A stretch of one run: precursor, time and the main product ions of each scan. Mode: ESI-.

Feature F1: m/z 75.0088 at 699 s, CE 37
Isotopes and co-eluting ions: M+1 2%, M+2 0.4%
72.9931, int 7; 75.0088, int 100

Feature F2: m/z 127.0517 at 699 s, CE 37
126.9052, int 100

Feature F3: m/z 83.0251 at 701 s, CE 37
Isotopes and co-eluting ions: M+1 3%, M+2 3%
71.0353, int 10; 80.5555, int 2; 83.0252, int 100

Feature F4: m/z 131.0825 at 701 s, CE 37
52.6473, int 14; 55.1998, int 12; 61.4782, int 12; 99.7763, int 13; 121.4603, int 15; 131.0826, int 100

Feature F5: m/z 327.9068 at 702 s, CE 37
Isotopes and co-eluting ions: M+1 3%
126.9050, int 100

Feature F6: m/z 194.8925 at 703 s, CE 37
126.9051, int 100; 194.8928, int 4

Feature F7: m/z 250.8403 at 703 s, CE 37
100.9461, int 100; 126.9051, int 12; 250.8406, int 14

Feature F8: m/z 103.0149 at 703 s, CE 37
59.0137, int 100; 72.5529, int 4

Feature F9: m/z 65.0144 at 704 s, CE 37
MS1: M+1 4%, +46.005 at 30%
64.0067, int 5; 65.0145, int 100

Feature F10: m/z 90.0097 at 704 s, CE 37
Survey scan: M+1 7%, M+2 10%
53.0608, int 10; 71.3206, int 48; 85.1354, int 9; 90.0098, int 100

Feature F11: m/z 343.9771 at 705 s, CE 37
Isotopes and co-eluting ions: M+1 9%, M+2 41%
62.3432, int 7; 72.5549, int 11; 97.4915, int 6; 98.9491, int 100; 131.9794, int 6; 161.1364, int 7; 198.7331, int 9; 203.4073, int 8

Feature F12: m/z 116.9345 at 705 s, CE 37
60.0638, int 5; 73.0295, int 51; 89.0157, int 5; 90.0097, int 36; 99.9253, int 6; 116.9348, int 100

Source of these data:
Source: Mus musculus
Mass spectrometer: Thermo Q Exactive Plus Orbitrap
Preparation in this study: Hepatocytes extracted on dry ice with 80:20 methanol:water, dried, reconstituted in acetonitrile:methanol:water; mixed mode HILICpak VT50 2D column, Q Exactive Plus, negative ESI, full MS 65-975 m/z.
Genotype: GLS2 knockout
Treatment: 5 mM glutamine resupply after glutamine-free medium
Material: primary hepatocytes
Time: 60 min after glutamine
Run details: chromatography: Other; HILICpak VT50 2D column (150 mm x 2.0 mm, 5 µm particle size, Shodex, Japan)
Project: GLS2KO vs WT mouse hepatocytes
